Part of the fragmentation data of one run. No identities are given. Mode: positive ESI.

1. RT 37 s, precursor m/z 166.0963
| m/z | rel. int. |
|---|---|
| 121.0869 | 48 |
| 120.0844 | 999 |
| 105.0487 | 129 |
| 104.0593 | 114 |
| 103.0569 | 870 |
| 95.0506 | 101 |
| 93.0711 | 59 |
| 91.0557 | 93 |
| 79.0562 | 72 |
| 77.0408 | 133 |

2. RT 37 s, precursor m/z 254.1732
| m/z | rel. int. |
|---|---|
| 254.1709 | 145 |
| 196.1170 | 96 |
| 195.1171 | 999 |
| 194.1309 | 171 |
| 179.1369 | 65 |
| 167.1199 | 131 |
| 152.1071 | 94 |
| 125.0713 | 117 |
| 98.0608 | 89 |
| 95.0609 | 59 |

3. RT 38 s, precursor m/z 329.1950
| m/z | rel. int. |
|---|---|
| 286.0727 | 96 |
| 273.0822 | 79 |
| 263.0954 | 79 |
| 230.1205 | 146 |
| 214.1248 | 89 |
| 213.1199 | 218 |
| 166.0898 | 489 |
| 120.0840 | 999 |
| 107.0498 | 81 |
| 71.0748 | 84 |

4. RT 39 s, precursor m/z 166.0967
| m/z | rel. int. |
|---|---|
| 121.0870 | 52 |
| 120.0843 | 592 |
| 119.0753 | 42 |
| 105.0471 | 106 |
| 104.0598 | 67 |
| 103.0572 | 999 |
| 95.0511 | 92 |
| 93.0707 | 64 |
| 91.0562 | 89 |
| 77.0405 | 130 |

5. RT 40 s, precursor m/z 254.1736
| m/z | rel. int. |
|---|---|
| 254.1700 | 80 |
| 196.1165 | 117 |
| 195.1155 | 999 |
| 194.1307 | 43 |
| 186.1221 | 36 |
| 185.1061 | 43 |
| 169.1290 | 35 |
| 167.1213 | 218 |
| 125.0750 | 98 |
| 98.0608 | 84 |

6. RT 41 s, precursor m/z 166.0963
| m/z | rel. int. |
|---|---|
| 121.0878 | 54 |
| 120.0844 | 727 |
| 105.0476 | 135 |
| 104.0591 | 84 |
| 103.0570 | 999 |
| 95.0499 | 130 |
| 93.0705 | 106 |
| 91.0544 | 111 |
| 79.0549 | 46 |
| 77.0397 | 117 |

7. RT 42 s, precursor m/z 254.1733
| m/z | rel. int. |
|---|---|
| 196.1224 | 106 |
| 195.1155 | 999 |
| 167.1195 | 152 |
| 154.0698 | 35 |
| 125.0745 | 94 |
| 98.0639 | 38 |

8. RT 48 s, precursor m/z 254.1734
| m/z | rel. int. |
|---|---|
| 196.1190 | 190 |
| 195.1163 | 999 |
| 194.1311 | 59 |
| 168.1232 | 38 |
| 167.1211 | 375 |
| 125.0733 | 346 |
| 122.0986 | 39 |
| 108.0810 | 35 |
| 99.0669 | 44 |
| 98.0606 | 131 |

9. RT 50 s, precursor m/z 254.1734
| m/z | rel. int. |
|---|---|
| 237.1400 | 33 |
| 196.1149 | 96 |
| 195.1149 | 999 |
| 194.1302 | 78 |
| 168.1241 | 48 |
| 167.1218 | 123 |
| 125.0724 | 144 |
| 98.0627 | 62 |
| 70.0659 | 38 |

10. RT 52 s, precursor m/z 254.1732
| m/z | rel. int. |
|---|---|
| 197.1188 | 74 |
| 196.1167 | 170 |
| 195.1147 | 999 |
| 194.1254 | 47 |
| 167.1182 | 328 |
| 161.1113 | 40 |
| 125.0721 | 93 |
| 122.0975 | 80 |
| 105.0740 | 37 |
| 70.0681 | 120 |

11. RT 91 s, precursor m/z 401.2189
| m/z | rel. int. |
|---|---|
| 303.1454 | 98 |
| 302.1349 | 999 |
| 228.0874 | 90 |
| 205.0809 | 141 |
| 170.0668 | 82 |
| 169.1410 | 166 |
| 156.0946 | 70 |
| 155.0827 | 245 |
| 153.1384 | 73 |
| 148.0670 | 90 |

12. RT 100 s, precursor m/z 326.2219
| m/z | rel. int. |
|---|---|
| 275.0968 | 72 |
| 214.1319 | 177 |
| 213.1261 | 999 |
| 197.0747 | 69 |
| 180.0831 | 78 |
| 159.1028 | 97 |
| 131.9741 | 67 |
| 128.0714 | 74 |
| 116.0822 | 63 |
| 70.0680 | 215 |

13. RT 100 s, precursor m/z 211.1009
| m/z | rel. int. |
|---|---|
| 196.0650 | 241 |
| 184.0923 | 64 |
| 183.0963 | 225 |
| 172.1174 | 85 |
| 169.0766 | 103 |
| 168.0700 | 999 |
| 154.0782 | 64 |
| 138.1289 | 66 |
| 110.0576 | 82 |
| 105.0476 | 82 |

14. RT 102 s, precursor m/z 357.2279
| m/z | rel. int. |
|---|---|
| 246.1330 | 69 |
| 245.1341 | 116 |
| 244.1303 | 999 |
| 227.1019 | 226 |
| 185.1622 | 93 |
| 183.1573 | 79 |
| 148.0673 | 132 |
| 147.0813 | 169 |
| 130.0523 | 71 |
| 70.0658 | 85 |

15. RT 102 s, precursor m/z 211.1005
| m/z | rel. int. |
|---|---|
| 197.0672 | 204 |
| 196.0636 | 377 |
| 193.0635 | 111 |
| 183.0937 | 328 |
| 169.0766 | 96 |
| 168.0711 | 999 |
| 120.9812 | 75 |
| 111.0765 | 75 |
| 72.0830 | 98 |
| 70.0627 | 88 |

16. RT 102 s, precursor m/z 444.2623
| m/z | rel. int. |
|---|---|
| 230.1129 | 999 |
| 216.1384 | 211 |
| 215.1430 | 654 |
| 213.0901 | 229 |
| 188.0713 | 272 |
| 185.1027 | 263 |
| 184.1109 | 318 |
| 147.0789 | 214 |
| 140.0752 | 300 |
| 70.0642 | 195 |

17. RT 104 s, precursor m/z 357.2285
| m/z | rel. int. |
|---|---|
| 246.1333 | 56 |
| 245.1368 | 94 |
| 244.1318 | 999 |
| 227.0995 | 226 |
| 183.1529 | 116 |
| 147.0804 | 562 |
| 130.0513 | 133 |
| 86.0980 | 96 |
| 84.0464 | 59 |
| 70.0672 | 154 |

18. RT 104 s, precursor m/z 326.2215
| m/z | rel. int. |
|---|---|
| 215.1317 | 50 |
| 214.1298 | 206 |
| 213.1264 | 999 |
| 183.1574 | 159 |
| 144.0493 | 52 |
| 117.0804 | 42 |
| 116.0762 | 187 |
| 86.0980 | 81 |
| 70.9942 | 40 |
| 70.0670 | 60 |

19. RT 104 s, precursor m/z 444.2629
| m/z | rel. int. |
|---|---|
| 244.1309 | 301 |
| 231.1096 | 141 |
| 230.1184 | 523 |
| 215.1411 | 999 |
| 213.0933 | 329 |
| 212.1082 | 210 |
| 202.1182 | 144 |
| 173.1311 | 160 |
| 140.0750 | 400 |
| 70.0682 | 282 |

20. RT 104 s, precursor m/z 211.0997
| m/z | rel. int. |
|---|---|
| 197.0634 | 172 |
| 196.0627 | 594 |
| 193.0814 | 115 |
| 184.0949 | 136 |
| 183.0967 | 300 |
| 182.0867 | 89 |
| 181.0822 | 154 |
| 169.0732 | 188 |
| 168.0715 | 999 |
| 128.0717 | 79 |

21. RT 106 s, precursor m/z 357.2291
| m/z | rel. int. |
|---|---|
| 245.1309 | 107 |
| 244.1322 | 999 |
| 227.1077 | 207 |
| 183.1496 | 36 |
| 181.0957 | 55 |
| 147.0798 | 273 |
| 146.0621 | 57 |
| 130.0523 | 109 |
| 101.0689 | 44 |
| 86.0963 | 129 |

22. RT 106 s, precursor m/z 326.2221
| m/z | rel. int. |
|---|---|
| 215.1311 | 58 |
| 214.1268 | 179 |
| 213.1266 | 999 |
| 211.1454 | 69 |
| 183.1504 | 172 |
| 146.0298 | 107 |
| 116.0745 | 175 |
| 107.0564 | 50 |
| 87.1005 | 62 |
| 70.0655 | 126 |

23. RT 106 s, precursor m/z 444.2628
| m/z | rel. int. |
|---|---|
| 244.1334 | 162 |
| 230.1165 | 999 |
| 215.1420 | 537 |
| 213.0928 | 269 |
| 212.1035 | 124 |
| 188.0681 | 104 |
| 185.0963 | 98 |
| 184.1102 | 316 |
| 140.0727 | 232 |
| 133.0604 | 103 |

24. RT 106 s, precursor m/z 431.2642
| m/z | rel. int. |
|---|---|
| 332.1523 | 216 |
| 314.1256 | 111 |
| 244.1413 | 88 |
| 217.1239 | 591 |
| 205.1025 | 107 |
| 188.0743 | 999 |
| 187.1401 | 148 |
| 159.0953 | 109 |
| 146.0630 | 454 |
| 118.0687 | 90 |

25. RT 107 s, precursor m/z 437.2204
| m/z | rel. int. |
|---|---|
| 225.0655 | 119 |
| 208.1185 | 209 |
| 207.1196 | 170 |
| 204.1088 | 347 |
| 203.1051 | 999 |
| 188.0718 | 342 |
| 146.0617 | 329 |
| 137.0826 | 127 |
| 136.0778 | 297 |
| 70.0648 | 143 |

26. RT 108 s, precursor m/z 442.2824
| m/z | rel. int. |
|---|---|
| 244.1308 | 253 |
| 231.1197 | 95 |
| 230.1173 | 999 |
| 215.1396 | 153 |
| 213.0933 | 192 |
| 188.0741 | 157 |
| 185.1670 | 142 |
| 147.0789 | 139 |
| 86.0979 | 125 |
| 70.0683 | 220 |

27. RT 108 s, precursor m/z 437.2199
| m/z | rel. int. |
|---|---|
| 434.1976 | 74 |
| 207.1152 | 254 |
| 204.1070 | 84 |
| 203.1048 | 999 |
| 189.0845 | 108 |
| 188.0752 | 126 |
| 147.0639 | 79 |
| 137.0840 | 72 |
| 136.0781 | 730 |
| 70.0683 | 184 |

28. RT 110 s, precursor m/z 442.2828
| m/z | rel. int. |
|---|---|
| 244.1294 | 128 |
| 231.1188 | 65 |
| 230.1172 | 999 |
| 213.0933 | 177 |
| 188.0754 | 40 |
| 185.1673 | 137 |
| 147.0799 | 70 |
| 133.0608 | 35 |
| 86.0981 | 55 |
| 70.0680 | 43 |

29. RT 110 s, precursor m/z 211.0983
| m/z | rel. int. |
|---|---|
| 197.0684 | 60 |
| 196.0670 | 573 |
| 184.0953 | 50 |
| 183.0952 | 230 |
| 182.0865 | 38 |
| 181.0777 | 59 |
| 169.0741 | 106 |
| 168.0714 | 999 |

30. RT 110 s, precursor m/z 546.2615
| m/z | rel. int. |
|---|---|
| 333.1496 | 145 |
| 332.1492 | 999 |
| 314.1383 | 62 |
| 235.0968 | 319 |
| 230.1152 | 103 |
| 215.1422 | 174 |
| 187.1096 | 194 |
| 186.0962 | 60 |
| 185.0944 | 238 |
| 157.0987 | 127 |

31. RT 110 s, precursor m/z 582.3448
| m/z | rel. int. |
|---|---|
| 465.2589 | 170 |
| 351.1698 | 316 |
| 343.2393 | 357 |
| 240.1330 | 341 |
| 216.1470 | 185 |
| 215.1422 | 999 |
| 195.1132 | 154 |
| 129.1034 | 993 |
| 116.0690 | 162 |
| 84.0775 | 168 |

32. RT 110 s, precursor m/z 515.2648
| m/z | rel. int. |
|---|---|
| 303.1402 | 182 |
| 302.1370 | 999 |
| 284.1225 | 64 |
| 214.1213 | 95 |
| 205.0834 | 127 |
| 186.1269 | 176 |
| 169.0990 | 144 |
| 155.0842 | 212 |
| 141.1065 | 97 |
| 127.0883 | 56 |

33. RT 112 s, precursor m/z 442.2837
| m/z | rel. int. |
|---|---|
| 244.1307 | 94 |
| 231.1212 | 118 |
| 230.1174 | 999 |
| 213.0902 | 209 |
| 185.1678 | 124 |
| 147.0799 | 47 |
| 133.0629 | 31 |
| 86.0983 | 113 |
| 70.0666 | 72 |

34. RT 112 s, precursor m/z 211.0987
| m/z | rel. int. |
|---|---|
| 197.0701 | 91 |
| 196.0656 | 421 |
| 184.0950 | 64 |
| 183.0931 | 456 |
| 182.0868 | 60 |
| 181.0798 | 40 |
| 169.0754 | 109 |
| 168.0714 | 999 |
| 167.0648 | 36 |

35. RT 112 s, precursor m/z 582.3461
| m/z | rel. int. |
|---|---|
| 465.2527 | 168 |
| 368.1941 | 111 |
| 351.1720 | 239 |
| 350.1813 | 98 |
| 343.2357 | 273 |
| 240.1352 | 404 |
| 216.1479 | 164 |
| 215.1430 | 742 |
| 129.1054 | 999 |
| 84.0839 | 144 |

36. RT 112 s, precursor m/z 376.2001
| m/z | rel. int. |
|---|---|
| 312.1953 | 999 |
| 294.1835 | 224 |
| 245.1079 | 128 |
| 239.1421 | 564 |
| 233.1329 | 136 |
| 229.1560 | 579 |
| 217.0912 | 350 |
| 153.1042 | 342 |
| 125.0741 | 211 |
| 70.0682 | 146 |

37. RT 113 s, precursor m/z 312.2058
| m/z | rel. int. |
|---|---|
| 228.0779 | 83 |
| 214.1336 | 132 |
| 213.1265 | 999 |
| 190.9617 | 80 |
| 170.1360 | 132 |
| 152.0756 | 85 |
| 116.0756 | 138 |
| 106.0563 | 74 |
| 84.0815 | 116 |
| 70.0676 | 153 |

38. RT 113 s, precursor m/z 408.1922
| m/z | rel. int. |
|---|---|
| 270.0990 | 88 |
| 246.1254 | 162 |
| 245.1165 | 999 |
| 213.1276 | 70 |
| 195.1505 | 80 |
| 166.0842 | 72 |
| 148.0600 | 70 |
| 137.0750 | 72 |
| 136.0769 | 188 |
| 70.0682 | 88 |

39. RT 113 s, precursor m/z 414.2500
| m/z | rel. int. |
|---|---|
| 244.1303 | 999 |
| 241.1193 | 78 |
| 227.1077 | 203 |
| 213.1264 | 312 |
| 203.1100 | 96 |
| 188.1186 | 80 |
| 147.0811 | 259 |
| 143.1175 | 109 |
| 116.0710 | 168 |
| 70.0682 | 121 |

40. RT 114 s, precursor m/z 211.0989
| m/z | rel. int. |
|---|---|
| 197.0722 | 60 |
| 196.0663 | 430 |
| 184.1003 | 57 |
| 183.0948 | 246 |
| 182.0863 | 47 |
| 169.0746 | 99 |
| 168.0718 | 999 |

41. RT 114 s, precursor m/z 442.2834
| m/z | rel. int. |
|---|---|
| 244.1312 | 999 |
| 230.1167 | 768 |
| 227.1056 | 104 |
| 213.0943 | 174 |
| 173.1288 | 214 |
| 169.1391 | 71 |
| 147.0801 | 280 |
| 130.0536 | 60 |
| 86.0987 | 101 |
| 70.0665 | 50 |

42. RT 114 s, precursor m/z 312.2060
| m/z | rel. int. |
|---|---|
| 214.1262 | 108 |
| 213.1251 | 999 |
| 204.1380 | 89 |
| 197.1324 | 178 |
| 174.0046 | 93 |
| 167.0633 | 83 |
| 150.0625 | 91 |
| 116.0711 | 114 |
| 98.0648 | 165 |
| 72.0832 | 83 |

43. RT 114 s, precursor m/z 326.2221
| m/z | rel. int. |
|---|---|
| 262.0833 | 57 |
| 214.1284 | 222 |
| 213.1269 | 999 |
| 190.0344 | 55 |
| 183.1516 | 111 |
| 175.1246 | 54 |
| 166.0597 | 103 |
| 126.0557 | 50 |
| 116.0701 | 169 |
| 70.0691 | 132 |

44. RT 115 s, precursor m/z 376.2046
| m/z | rel. int. |
|---|---|
| 358.1833 | 125 |
| 312.1926 | 999 |
| 294.1861 | 221 |
| 279.1298 | 138 |
| 239.1420 | 655 |
| 229.1564 | 659 |
| 181.1004 | 238 |
| 153.1025 | 410 |
| 125.0695 | 170 |
| 70.0682 | 208 |

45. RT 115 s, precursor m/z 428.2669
| m/z | rel. int. |
|---|---|
| 245.1335 | 97 |
| 244.1326 | 999 |
| 228.1107 | 54 |
| 227.1066 | 141 |
| 217.1202 | 64 |
| 157.1377 | 80 |
| 147.0764 | 305 |
| 130.0541 | 90 |
| 86.0958 | 62 |
| 70.0657 | 44 |

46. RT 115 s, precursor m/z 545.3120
| m/z | rel. int. |
|---|---|
| 331.1647 | 130 |
| 316.1866 | 202 |
| 230.1174 | 750 |
| 216.1444 | 113 |
| 215.1417 | 999 |
| 213.0852 | 105 |
| 202.1207 | 114 |
| 199.1114 | 91 |
| 195.0857 | 89 |
| 119.0851 | 157 |

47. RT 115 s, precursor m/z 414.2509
| m/z | rel. int. |
|---|---|
| 245.1357 | 123 |
| 244.1317 | 999 |
| 227.1111 | 114 |
| 214.1320 | 262 |
| 213.1272 | 683 |
| 171.1494 | 140 |
| 147.0788 | 569 |
| 143.1200 | 151 |
| 116.0734 | 206 |
| 70.0674 | 259 |

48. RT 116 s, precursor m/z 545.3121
| m/z | rel. int. |
|---|---|
| 331.1604 | 275 |
| 316.1909 | 339 |
| 298.1798 | 119 |
| 230.1185 | 847 |
| 216.1463 | 150 |
| 215.1439 | 999 |
| 202.1204 | 140 |
| 195.0809 | 185 |
| 153.1058 | 120 |
| 119.0858 | 192 |

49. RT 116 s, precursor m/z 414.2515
| m/z | rel. int. |
|---|---|
| 245.1386 | 83 |
| 244.1330 | 999 |
| 227.1093 | 229 |
| 213.1269 | 258 |
| 198.1269 | 65 |
| 147.0784 | 407 |
| 143.1223 | 132 |
| 130.0551 | 145 |
| 86.0990 | 104 |
| 70.0682 | 159 |

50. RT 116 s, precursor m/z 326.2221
| m/z | rel. int. |
|---|---|
| 229.1647 | 44 |
| 214.1309 | 155 |
| 213.1258 | 999 |
| 197.1239 | 40 |
| 190.0360 | 47 |
| 129.1057 | 38 |
| 117.0766 | 45 |
| 116.0747 | 128 |
| 86.1003 | 85 |
| 70.0664 | 90 |

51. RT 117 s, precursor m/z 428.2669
| m/z | rel. int. |
|---|---|
| 315.1734 | 99 |
| 314.1740 | 393 |
| 245.1381 | 106 |
| 244.1317 | 999 |
| 227.1075 | 277 |
| 217.1217 | 416 |
| 203.1135 | 104 |
| 183.1522 | 117 |
| 147.0820 | 473 |
| 130.0547 | 153 |

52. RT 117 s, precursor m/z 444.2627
| m/z | rel. int. |
|---|---|
| 244.1319 | 999 |
| 231.1063 | 210 |
| 230.1166 | 796 |
| 227.1053 | 278 |
| 213.1161 | 309 |
| 197.1300 | 319 |
| 185.1619 | 177 |
| 173.1315 | 250 |
| 169.1366 | 445 |
| 147.0781 | 288 |

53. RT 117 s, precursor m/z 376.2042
| m/z | rel. int. |
|---|---|
| 313.1963 | 359 |
| 312.1974 | 999 |
| 239.1445 | 491 |
| 233.1266 | 196 |
| 229.1571 | 461 |
| 217.1338 | 169 |
| 183.0837 | 199 |
| 181.1015 | 213 |
| 157.1401 | 146 |
| 136.0792 | 190 |

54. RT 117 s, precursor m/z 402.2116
| m/z | rel. int. |
|---|---|
| 258.1482 | 131 |
| 215.1448 | 129 |
| 204.1112 | 90 |
| 187.0744 | 558 |
| 159.0804 | 999 |
| 155.0776 | 88 |
| 142.0525 | 97 |
| 116.0733 | 161 |
| 102.0583 | 93 |
| 96.0830 | 103 |

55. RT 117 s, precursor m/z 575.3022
| m/z | rel. int. |
|---|---|
| 428.2151 | 999 |
| 342.1863 | 139 |
| 331.1688 | 283 |
| 245.1322 | 513 |
| 244.1346 | 134 |
| 226.1195 | 455 |
| 218.1373 | 118 |
| 217.1360 | 565 |
| 216.1050 | 149 |
| 120.0829 | 380 |

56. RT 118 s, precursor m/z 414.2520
| m/z | rel. int. |
|---|---|
| 245.1329 | 91 |
| 244.1326 | 999 |
| 227.1054 | 251 |
| 214.1274 | 112 |
| 213.1275 | 472 |
| 147.0800 | 507 |
| 143.1205 | 117 |
| 130.0521 | 166 |
| 86.0979 | 108 |
| 70.0674 | 171 |

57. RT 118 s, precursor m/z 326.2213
| m/z | rel. int. |
|---|---|
| 215.1333 | 60 |
| 214.1270 | 163 |
| 213.1266 | 999 |
| 190.0341 | 84 |
| 183.1511 | 206 |
| 172.0487 | 80 |
| 146.0374 | 50 |
| 116.0715 | 199 |
| 86.0981 | 129 |
| 70.0655 | 70 |

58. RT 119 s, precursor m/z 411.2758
| m/z | rel. int. |
|---|---|
| 244.1310 | 382 |
| 227.1055 | 61 |
| 214.1346 | 80 |
| 213.1262 | 999 |
| 171.1513 | 131 |
| 147.0784 | 85 |
| 116.0709 | 99 |

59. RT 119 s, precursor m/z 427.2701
| m/z | rel. int. |
|---|---|
| 315.1789 | 142 |
| 314.1722 | 850 |
| 225.1228 | 86 |
| 218.1184 | 129 |
| 217.1210 | 999 |
| 197.1369 | 81 |
| 183.1527 | 611 |
| 167.1573 | 92 |
| 86.0966 | 219 |
| 70.0669 | 248 |

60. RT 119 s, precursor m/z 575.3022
| m/z | rel. int. |
|---|---|
| 428.2154 | 681 |
| 331.1666 | 503 |
| 314.1479 | 157 |
| 245.1317 | 582 |
| 244.1300 | 138 |
| 230.1114 | 145 |
| 226.1236 | 209 |
| 217.1343 | 999 |
| 216.0999 | 195 |
| 120.0828 | 264 |

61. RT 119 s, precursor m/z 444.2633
| m/z | rel. int. |
|---|---|
| 245.1245 | 84 |
| 244.1316 | 999 |
| 231.0994 | 440 |
| 230.1177 | 94 |
| 227.1039 | 131 |
| 173.1317 | 278 |
| 147.0793 | 277 |
| 130.0487 | 97 |
| 86.0961 | 117 |
| 70.0667 | 75 |

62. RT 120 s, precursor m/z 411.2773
| m/z | rel. int. |
|---|---|
| 214.1298 | 76 |
| 213.1275 | 999 |
| 171.1514 | 103 |
| 116.0730 | 104 |
| 72.0829 | 50 |
| 70.0664 | 44 |

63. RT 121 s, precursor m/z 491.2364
| m/z | rel. int. |
|---|---|
| 341.1839 | 125 |
| 263.0741 | 173 |
| 244.1319 | 227 |
| 230.1613 | 84 |
| 229.1574 | 999 |
| 215.1456 | 77 |
| 199.0718 | 122 |
| 182.0466 | 599 |
| 171.0766 | 196 |
| 70.0688 | 82 |

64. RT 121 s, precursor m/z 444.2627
| m/z | rel. int. |
|---|---|
| 245.1228 | 256 |
| 244.1323 | 999 |
| 230.1160 | 125 |
| 227.1061 | 118 |
| 226.1184 | 159 |
| 214.0821 | 142 |
| 173.1300 | 364 |
| 147.0804 | 116 |
| 130.0543 | 284 |
| 86.0937 | 207 |

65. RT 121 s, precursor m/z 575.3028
| m/z | rel. int. |
|---|---|
| 429.2173 | 485 |
| 428.2150 | 898 |
| 341.1786 | 192 |
| 331.1633 | 569 |
| 261.1266 | 176 |
| 245.1342 | 999 |
| 244.1321 | 187 |
| 226.1200 | 216 |
| 217.1370 | 924 |
| 120.0835 | 203 |

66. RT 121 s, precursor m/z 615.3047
| m/z | rel. int. |
|---|---|
| 370.1808 | 48 |
| 369.1797 | 185 |
| 351.1693 | 105 |
| 248.1167 | 111 |
| 247.1147 | 999 |
| 240.1374 | 148 |
| 209.0952 | 60 |
| 195.1124 | 46 |
| 150.0606 | 50 |
| 129.1066 | 66 |

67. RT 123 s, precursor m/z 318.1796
| m/z | rel. int. |
|---|---|
| 301.1780 | 247 |
| 300.1741 | 999 |
| 255.1164 | 268 |
| 244.1686 | 472 |
| 227.1246 | 548 |
| 217.1345 | 192 |
| 130.0889 | 165 |
| 125.0746 | 235 |
| 120.0825 | 149 |
| 116.0758 | 183 |

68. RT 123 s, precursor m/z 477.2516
| m/z | rel. int. |
|---|---|
| 249.0965 | 204 |
| 230.1660 | 107 |
| 229.1557 | 999 |
| 214.0535 | 198 |
| 185.0978 | 126 |
| 168.0715 | 178 |
| 157.0989 | 403 |
| 151.0681 | 321 |
| 150.0556 | 437 |
| 120.0858 | 111 |

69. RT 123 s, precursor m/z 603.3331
| m/z | rel. int. |
|---|---|
| 504.2496 | 86 |
| 326.1748 | 95 |
| 261.1290 | 114 |
| 245.1292 | 117 |
| 244.1312 | 999 |
| 233.1296 | 110 |
| 197.1331 | 329 |
| 169.1386 | 141 |
| 147.0844 | 86 |
| 136.0800 | 97 |

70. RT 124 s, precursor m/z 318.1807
| m/z | rel. int. |
|---|---|
| 300.1751 | 999 |
| 255.1201 | 160 |
| 244.1719 | 473 |
| 227.1204 | 533 |
| 153.1000 | 311 |
| 147.1174 | 203 |
| 125.0727 | 234 |
| 120.0826 | 214 |
| 84.0826 | 266 |
| 70.0661 | 235 |

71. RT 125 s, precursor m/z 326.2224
| m/z | rel. int. |
|---|---|
| 229.1524 | 30 |
| 215.1393 | 60 |
| 214.1285 | 139 |
| 213.1253 | 999 |
| 183.1497 | 122 |
| 116.0722 | 105 |
| 98.0622 | 62 |
| 86.0973 | 87 |
| 70.0684 | 101 |

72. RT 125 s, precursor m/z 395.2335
| m/z | rel. int. |
|---|---|
| 363.1899 | 173 |
| 345.1667 | 151 |
| 276.1696 | 180 |
| 266.1289 | 999 |
| 249.1052 | 388 |
| 221.1094 | 192 |
| 217.1215 | 592 |
| 155.0928 | 919 |
| 110.0723 | 954 |
| 70.0674 | 227 |

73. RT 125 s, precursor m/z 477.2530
| m/z | rel. int. |
|---|---|
| 378.1250 | 261 |
| 249.0962 | 195 |
| 229.1566 | 999 |
| 214.0545 | 128 |
| 188.0402 | 170 |
| 168.0673 | 221 |
| 157.0986 | 429 |
| 151.0664 | 255 |
| 150.0533 | 215 |
| 124.0361 | 104 |

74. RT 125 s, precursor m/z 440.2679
| m/z | rel. int. |
|---|---|
| 327.1683 | 220 |
| 310.1450 | 208 |
| 230.1148 | 267 |
| 229.1590 | 279 |
| 213.0990 | 268 |
| 212.1062 | 999 |
| 211.1466 | 309 |
| 196.0626 | 213 |
| 183.1506 | 437 |
| 167.0844 | 234 |

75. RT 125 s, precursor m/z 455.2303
| m/z | rel. int. |
|---|---|
| 245.1180 | 284 |
| 226.1283 | 70 |
| 216.1432 | 97 |
| 215.1405 | 999 |
| 213.0934 | 99 |
| 211.1493 | 73 |
| 169.1375 | 103 |
| 153.1445 | 94 |
| 84.0452 | 168 |
| 70.0673 | 71 |

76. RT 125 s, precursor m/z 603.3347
| m/z | rel. int. |
|---|---|
| 407.1937 | 83 |
| 261.1243 | 128 |
| 245.1312 | 96 |
| 244.1318 | 999 |
| 233.1320 | 147 |
| 215.1436 | 72 |
| 197.1265 | 108 |
| 169.1372 | 119 |
| 147.0827 | 158 |
| 136.0771 | 68 |

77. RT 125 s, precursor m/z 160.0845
| m/z | rel. int. |
|---|---|
| 134.0549 | 137 |
| 132.0845 | 235 |
| 130.0668 | 137 |
| 120.0439 | 188 |
| 118.0688 | 311 |
| 117.0593 | 999 |
| 115.0586 | 151 |
| 92.0587 | 174 |
| 91.0585 | 221 |
| 89.0445 | 146 |

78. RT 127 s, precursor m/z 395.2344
| m/z | rel. int. |
|---|---|
| 363.1790 | 191 |
| 266.1286 | 999 |
| 250.1082 | 168 |
| 249.1008 | 416 |
| 221.1073 | 289 |
| 217.1198 | 627 |
| 211.1455 | 185 |
| 155.0959 | 606 |
| 110.0745 | 793 |
| 70.0674 | 248 |

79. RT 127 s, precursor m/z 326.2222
| m/z | rel. int. |
|---|---|
| 229.1591 | 173 |
| 215.1411 | 220 |
| 213.1272 | 999 |
| 208.1056 | 181 |
| 190.0318 | 119 |
| 185.1708 | 167 |
| 183.1518 | 397 |
| 172.0505 | 129 |
| 116.0720 | 329 |
| 86.0997 | 115 |

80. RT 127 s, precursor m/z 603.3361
| m/z | rel. int. |
|---|---|
| 504.2457 | 83 |
| 407.1945 | 113 |
| 360.1948 | 95 |
| 261.1273 | 100 |
| 245.1347 | 92 |
| 244.1332 | 999 |
| 227.1073 | 90 |
| 197.1328 | 197 |
| 169.1356 | 118 |
| 147.0786 | 142 |

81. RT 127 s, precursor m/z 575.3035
| m/z | rel. int. |
|---|---|
| 429.2180 | 387 |
| 428.2109 | 999 |
| 331.1655 | 288 |
| 245.1313 | 406 |
| 234.1131 | 217 |
| 229.1603 | 230 |
| 226.1263 | 382 |
| 217.1305 | 687 |
| 216.1039 | 204 |
| 120.0808 | 275 |

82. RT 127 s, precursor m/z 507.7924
| m/z | rel. int. |
|---|---|
| 475.2221 | 192 |
| 474.2128 | 158 |
| 473.2280 | 321 |
| 363.1777 | 320 |
| 314.1723 | 451 |
| 266.1279 | 339 |
| 237.1278 | 288 |
| 217.1216 | 999 |
| 208.1089 | 253 |
| 110.0721 | 150 |

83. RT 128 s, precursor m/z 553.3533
| m/z | rel. int. |
|---|---|
| 245.1331 | 150 |
| 244.1324 | 999 |
| 229.1613 | 109 |
| 227.1040 | 85 |
| 212.1136 | 65 |
| 211.1461 | 182 |
| 184.1150 | 60 |
| 183.1504 | 119 |
| 147.0811 | 65 |
| 130.0524 | 65 |

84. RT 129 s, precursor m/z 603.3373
| m/z | rel. int. |
|---|---|
| 407.1933 | 62 |
| 261.1282 | 54 |
| 245.1349 | 92 |
| 244.1337 | 999 |
| 233.1317 | 78 |
| 227.1064 | 70 |
| 197.1312 | 166 |
| 169.1363 | 135 |
| 147.0789 | 135 |
| 136.0786 | 69 |

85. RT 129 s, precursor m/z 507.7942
| m/z | rel. int. |
|---|---|
| 474.2126 | 277 |
| 473.2249 | 285 |
| 363.1768 | 190 |
| 346.1608 | 260 |
| 345.1646 | 270 |
| 315.1753 | 238 |
| 314.1738 | 506 |
| 266.1297 | 361 |
| 217.1205 | 999 |
| 155.0939 | 285 |

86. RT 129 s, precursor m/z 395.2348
| m/z | rel. int. |
|---|---|
| 363.1807 | 224 |
| 345.1663 | 157 |
| 328.1435 | 162 |
| 266.1278 | 999 |
| 249.1008 | 565 |
| 218.1295 | 166 |
| 217.1212 | 594 |
| 155.0963 | 871 |
| 110.0738 | 716 |
| 70.0667 | 248 |

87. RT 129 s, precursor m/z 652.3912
| m/z | rel. int. |
|---|---|
| 634.3535 | 73 |
| 339.2051 | 170 |
| 322.1772 | 105 |
| 321.1924 | 74 |
| 315.1793 | 112 |
| 314.1744 | 999 |
| 276.1719 | 71 |
| 217.1208 | 242 |
| 211.1477 | 59 |
| 208.1114 | 108 |

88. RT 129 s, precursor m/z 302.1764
| m/z | rel. int. |
|---|---|
| 244.1312 | 389 |
| 234.1384 | 210 |
| 233.1327 | 862 |
| 227.1063 | 289 |
| 197.1301 | 749 |
| 169.1357 | 999 |
| 147.0803 | 227 |
| 136.0779 | 684 |
| 130.0510 | 296 |
| 70.0659 | 247 |

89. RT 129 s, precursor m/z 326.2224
| m/z | rel. int. |
|---|---|
| 229.1551 | 581 |
| 215.1415 | 363 |
| 213.1265 | 700 |
| 208.1115 | 292 |
| 190.0321 | 265 |
| 183.1515 | 999 |
| 181.1002 | 226 |
| 146.0313 | 212 |
| 86.0981 | 459 |
| 70.0664 | 379 |

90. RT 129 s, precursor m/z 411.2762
| m/z | rel. int. |
|---|---|
| 215.1357 | 51 |
| 214.1292 | 95 |
| 213.1266 | 999 |
| 201.1257 | 33 |
| 171.1486 | 119 |
| 169.1356 | 31 |
| 116.0718 | 141 |
| 86.0981 | 43 |
| 72.0831 | 56 |
| 70.0670 | 78 |

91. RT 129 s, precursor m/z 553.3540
| m/z | rel. int. |
|---|---|
| 327.1654 | 83 |
| 322.1267 | 39 |
| 245.1322 | 151 |
| 244.1327 | 999 |
| 229.1511 | 74 |
| 212.1111 | 121 |
| 211.1471 | 303 |
| 183.1497 | 238 |
| 169.1374 | 46 |
| 147.0795 | 155 |

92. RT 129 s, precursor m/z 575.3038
| m/z | rel. int. |
|---|---|
| 429.2140 | 164 |
| 428.2209 | 586 |
| 331.1673 | 435 |
| 245.1297 | 274 |
| 244.1333 | 242 |
| 226.1186 | 343 |
| 217.1323 | 999 |
| 216.1085 | 137 |
| 195.1167 | 182 |
| 120.0824 | 118 |

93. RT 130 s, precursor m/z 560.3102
| m/z | rel. int. |
|---|---|
| 330.2005 | 61 |
| 245.1164 | 86 |
| 232.1047 | 47 |
| 231.1000 | 525 |
| 218.1262 | 100 |
| 217.1211 | 999 |
| 203.1045 | 267 |
| 185.0996 | 44 |
| 169.0973 | 54 |
| 140.0743 | 44 |

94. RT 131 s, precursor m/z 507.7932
| m/z | rel. int. |
|---|---|
| 474.2125 | 394 |
| 363.1835 | 480 |
| 345.1705 | 355 |
| 314.1738 | 999 |
| 266.1313 | 749 |
| 235.1193 | 243 |
| 217.1206 | 919 |
| 191.0856 | 342 |
| 181.1010 | 233 |
| 155.0954 | 233 |

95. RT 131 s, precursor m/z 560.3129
| m/z | rel. int. |
|---|---|
| 330.2040 | 34 |
| 245.1208 | 36 |
| 232.1057 | 42 |
| 231.1022 | 561 |
| 218.1241 | 86 |
| 217.1225 | 999 |
| 203.1059 | 222 |
| 199.1133 | 31 |
| 140.0718 | 32 |
| 86.0984 | 32 |

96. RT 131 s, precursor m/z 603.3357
| m/z | rel. int. |
|---|---|
| 407.1913 | 64 |
| 360.1994 | 86 |
| 261.1291 | 118 |
| 245.1378 | 66 |
| 244.1331 | 999 |
| 233.1339 | 50 |
| 197.1297 | 146 |
| 169.1369 | 205 |
| 147.0805 | 100 |
| 136.0792 | 50 |

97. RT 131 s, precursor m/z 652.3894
| m/z | rel. int. |
|---|---|
| 634.3555 | 154 |
| 339.2029 | 227 |
| 322.1781 | 129 |
| 321.1924 | 66 |
| 315.1768 | 172 |
| 314.1744 | 999 |
| 226.1226 | 113 |
| 217.1234 | 354 |
| 208.1118 | 292 |
| 181.0988 | 83 |

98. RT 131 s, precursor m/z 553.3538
| m/z | rel. int. |
|---|---|
| 327.1697 | 90 |
| 310.2182 | 59 |
| 245.1356 | 208 |
| 244.1332 | 999 |
| 227.1050 | 103 |
| 212.1074 | 271 |
| 211.1486 | 294 |
| 201.1289 | 57 |
| 183.1531 | 115 |
| 147.0817 | 159 |

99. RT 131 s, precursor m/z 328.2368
| m/z | rel. int. |
|---|---|
| 276.1756 | 110 |
| 230.1612 | 115 |
| 229.1571 | 999 |
| 215.1439 | 271 |
| 213.1259 | 124 |
| 208.1089 | 135 |
| 183.1503 | 207 |
| 180.1190 | 68 |
| 116.0746 | 118 |
| 70.0661 | 294 |

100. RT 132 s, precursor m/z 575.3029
| m/z | rel. int. |
|---|---|
| 429.2234 | 258 |
| 428.2194 | 999 |
| 331.1640 | 593 |
| 245.1300 | 614 |
| 244.1361 | 229 |
| 234.1117 | 372 |
| 226.1234 | 411 |
| 217.1359 | 819 |
| 120.0829 | 270 |
| 70.0660 | 273 |

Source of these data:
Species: Pseudomonas aeruginosa
Instrument: microTOF LC
Preparation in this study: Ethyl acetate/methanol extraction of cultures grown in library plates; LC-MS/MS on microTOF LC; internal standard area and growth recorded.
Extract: ethyl acetate/methanol
Strain: PA14
Genotype: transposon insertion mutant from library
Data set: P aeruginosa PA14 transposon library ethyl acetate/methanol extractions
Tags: proteomics
Repository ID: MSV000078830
